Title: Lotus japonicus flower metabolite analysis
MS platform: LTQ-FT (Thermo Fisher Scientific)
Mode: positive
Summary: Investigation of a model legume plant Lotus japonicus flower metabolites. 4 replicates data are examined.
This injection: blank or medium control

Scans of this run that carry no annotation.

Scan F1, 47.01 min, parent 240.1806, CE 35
- Large (above 15% of base peak): 195.0867
- Small (below 15%): 89.0256 133.0823 177.0738 196.1201

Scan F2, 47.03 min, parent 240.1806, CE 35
- Large (above 15% of base peak): 195.1084
- Small (below 15%): 88.9929 133.0743 196.1488

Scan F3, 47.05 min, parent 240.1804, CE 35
- Large (above 15% of base peak): 195.0983
- Small (below 15%): 88.9555 133.0331 196.1912

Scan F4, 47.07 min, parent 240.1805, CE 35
- Large (above 15% of base peak): 195.1015
- Small (below 15%): 88.9679 133.0242 196.2211

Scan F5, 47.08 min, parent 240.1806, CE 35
- Large (above 15% of base peak): 195.0815
- Small (below 15%): 89.1096 133.0923 196.0817

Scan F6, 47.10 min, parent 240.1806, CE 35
- Large (above 15% of base peak): 195.1048
- Small (below 15%): 89.0195 133.1155 196.0953

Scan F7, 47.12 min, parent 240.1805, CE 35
- Large (above 15% of base peak): 195.1057
- Small (below 15%): 133.0662 196.1259

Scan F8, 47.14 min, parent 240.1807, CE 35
- Large (above 15% of base peak): 195.0896
- Small (below 15%): 89.1097 133.1643 196.1686

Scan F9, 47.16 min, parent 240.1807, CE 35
- Large (above 15% of base peak): 195.1141
- Small (below 15%): 89.0288 133.0922 196.1640

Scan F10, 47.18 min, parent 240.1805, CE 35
- Large (above 15% of base peak): 195.1188
- Small (below 15%): 89.1045 133.0650 196.1085

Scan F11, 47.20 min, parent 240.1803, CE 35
- Large (above 15% of base peak): 195.0969
- Small (below 15%): 89.0879 133.0148 177.0259 196.2158

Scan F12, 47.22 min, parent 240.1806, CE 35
- Large (above 15% of base peak): 195.0530
- Small (below 15%): 88.9549 133.0092 196.1017

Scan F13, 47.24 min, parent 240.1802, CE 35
- Large (above 15% of base peak): 195.1200
- Small (below 15%): 89.0191 133.0267 196.1367

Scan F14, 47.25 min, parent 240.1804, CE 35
- Large (above 15% of base peak): 195.0861
- Small (below 15%): 88.9781 133.1194 196.2127

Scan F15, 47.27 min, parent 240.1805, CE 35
- Large (above 15% of base peak): 195.1271
- Small (below 15%): 89.0630 133.0282 177.0733 196.1357

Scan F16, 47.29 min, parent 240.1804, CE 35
- Large (above 15% of base peak): 195.1305
- Small (below 15%): 89.0601 133.0228 177.0518 196.1237

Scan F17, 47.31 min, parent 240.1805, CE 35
- Large (above 15% of base peak): 195.1229
- Small (below 15%): 89.0318 133.0006 196.1264

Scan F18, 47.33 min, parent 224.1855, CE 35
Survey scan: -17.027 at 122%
- Large (above 15% of base peak): 207.0597

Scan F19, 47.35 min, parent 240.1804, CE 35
- Large (above 15% of base peak): 195.0866
- Small (below 15%): 89.1135 133.0995 196.1999

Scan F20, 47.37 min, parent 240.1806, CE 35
- Large (above 15% of base peak): 195.0697
- Small (below 15%): 89.0605 133.0762 177.1753 196.0869

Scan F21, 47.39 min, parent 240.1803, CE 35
- Large (above 15% of base peak): 195.0962
- Small (below 15%): 89.0948 133.0313 196.1938

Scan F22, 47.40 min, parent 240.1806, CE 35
- Large (above 15% of base peak): 195.0564
- Small (below 15%): 88.9708 133.0912 196.1779

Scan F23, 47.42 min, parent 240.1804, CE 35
- Large (above 15% of base peak): 195.1193
- Small (below 15%): 89.0200 133.0383 177.1286 196.1025

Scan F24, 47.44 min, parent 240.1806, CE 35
- Large (above 15% of base peak): 195.0739
- Small (below 15%): 89.0905 133.0246 196.2271

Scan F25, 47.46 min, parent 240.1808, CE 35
- Large (above 15% of base peak): 195.0987
- Small (below 15%): 89.0108 133.0295 177.0477 196.1419

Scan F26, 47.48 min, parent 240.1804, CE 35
- Large (above 15% of base peak): 195.1191
- Small (below 15%): 89.1125 133.0024 196.1955

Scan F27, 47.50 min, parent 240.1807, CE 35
- Large (above 15% of base peak): 195.1043
- Small (below 15%): 89.1184 133.1349 196.1198

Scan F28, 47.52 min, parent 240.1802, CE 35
- Large (above 15% of base peak): 195.1206
- Small (below 15%): 89.0902 133.0476 176.9859 196.1092

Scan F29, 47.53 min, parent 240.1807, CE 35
- Large (above 15% of base peak): 195.0684
- Small (below 15%): 133.1084 196.1087

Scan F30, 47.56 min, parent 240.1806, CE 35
- Large (above 15% of base peak): 195.0864
- Small (below 15%): 88.9851 133.1564 196.1945

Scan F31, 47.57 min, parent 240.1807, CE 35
- Large (above 15% of base peak): 195.1504
- Small (below 15%): 89.1252 133.0698 196.2313

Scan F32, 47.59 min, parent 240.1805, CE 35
- Large (above 15% of base peak): 195.0658
- Small (below 15%): 89.0951 133.1524 196.0823

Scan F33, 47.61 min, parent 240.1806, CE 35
- Large (above 15% of base peak): 195.0958
- Small (below 15%): 88.9823 133.0674 196.1271

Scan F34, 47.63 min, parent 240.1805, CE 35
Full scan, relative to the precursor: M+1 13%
- Large (above 15% of base peak): 195.1013
- Small (below 15%): 89.0171 133.0837 196.1853

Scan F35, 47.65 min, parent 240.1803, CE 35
- Large (above 15% of base peak): 195.1156
- Small (below 15%): 89.1131 133.0345 196.1827

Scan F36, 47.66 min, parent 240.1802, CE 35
- Large (above 15% of base peak): 195.1175
- Small (below 15%): 89.1068 133.0131 196.2118

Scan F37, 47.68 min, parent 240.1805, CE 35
- Large (above 15% of base peak): 195.0882
- Small (below 15%): 89.0262 133.0441 196.2021

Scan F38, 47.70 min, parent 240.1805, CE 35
- Large (above 15% of base peak): 195.0763
- Small (below 15%): 89.0008 133.1625 196.0852

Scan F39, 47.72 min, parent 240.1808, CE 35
- Large (above 15% of base peak): 195.0926
- Small (below 15%): 89.0054 133.0605 196.1631

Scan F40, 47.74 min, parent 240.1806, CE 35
- Large (above 15% of base peak): 195.1035
- Small (below 15%): 89.0306 133.0133 196.1342

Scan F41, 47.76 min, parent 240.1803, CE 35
- Large (above 15% of base peak): 195.0761
- Small (below 15%): 89.0341 133.0782 196.1559

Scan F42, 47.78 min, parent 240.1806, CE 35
- Large (above 15% of base peak): 195.0728
- Small (below 15%): 88.9418 133.0538 196.1825

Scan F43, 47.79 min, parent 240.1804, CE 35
- Large (above 15% of base peak): 195.0785
- Small (below 15%): 89.0050 133.0129 196.0927

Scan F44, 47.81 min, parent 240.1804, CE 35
- Large (above 15% of base peak): 195.1125
- Small (below 15%): 89.0369 133.0515 196.2196

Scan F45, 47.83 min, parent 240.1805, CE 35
- Large (above 15% of base peak): 195.0937
- Small (below 15%): 89.0130 133.1605 196.1599

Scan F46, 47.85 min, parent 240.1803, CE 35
- Large (above 15% of base peak): 195.1286
- Small (below 15%): 89.1104 133.1631 196.0943

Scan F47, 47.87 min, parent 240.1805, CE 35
- Large (above 15% of base peak): 195.1293
- Small (below 15%): 89.0981 133.1353 196.1240

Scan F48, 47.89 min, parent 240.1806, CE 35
- Large (above 15% of base peak): 195.0639
- Small (below 15%): 89.1061 133.0754 196.1687

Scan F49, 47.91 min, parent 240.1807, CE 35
- Large (above 15% of base peak): 195.0892
- Small (below 15%): 88.9945 133.0504 177.1412 196.1062

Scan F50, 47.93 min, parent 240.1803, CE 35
- Large (above 15% of base peak): 195.0548
- Small (below 15%): 89.0017 133.0875 196.0908

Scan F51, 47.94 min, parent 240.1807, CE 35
- Large (above 15% of base peak): 195.1266
- Small (below 15%): 89.1096 133.0036 196.2031

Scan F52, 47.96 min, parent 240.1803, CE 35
- Large (above 15% of base peak): 195.0973
- Small (below 15%): 89.0536 133.1564 196.0929

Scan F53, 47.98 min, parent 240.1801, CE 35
- Large (above 15% of base peak): 133.0565 195.0638
- Small (below 15%): 89.0921 177.0688 196.1081

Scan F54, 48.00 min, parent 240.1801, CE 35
- Large (above 15% of base peak): 195.1050
- Small (below 15%): 89.0866 133.0716 196.0833

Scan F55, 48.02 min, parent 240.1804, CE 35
- Large (above 15% of base peak): 195.1015
- Small (below 15%): 89.0945 133.0471 196.1745

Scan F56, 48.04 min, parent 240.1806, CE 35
- Large (above 15% of base peak): 195.0896
- Small (below 15%): 89.0428 133.0145 196.1361

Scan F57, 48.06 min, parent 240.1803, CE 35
- Large (above 15% of base peak): 195.1283
- Small (below 15%): 89.0454 133.0548 196.1213

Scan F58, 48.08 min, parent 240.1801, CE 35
- Large (above 15% of base peak): 195.0922
- Small (below 15%): 89.0413 133.0686 177.0516 196.0879

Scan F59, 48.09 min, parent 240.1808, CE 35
- Large (above 15% of base peak): 195.0796
- Small (below 15%): 89.1093 133.1706 196.0804

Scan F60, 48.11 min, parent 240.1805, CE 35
- Large (above 15% of base peak): 195.1077
- Small (below 15%): 89.0797 133.0501 196.1340

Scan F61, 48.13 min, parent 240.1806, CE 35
- Large (above 15% of base peak): 195.0822
- Small (below 15%): 89.0328 133.1565 177.0493 196.0947

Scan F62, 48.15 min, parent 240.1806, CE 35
- Large (above 15% of base peak): 195.0482
- Small (below 15%): 88.9725 133.0478 196.1140

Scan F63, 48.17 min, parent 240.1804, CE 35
- Large (above 15% of base peak): 195.0813
- Small (below 15%): 88.9987 133.1630 196.1909
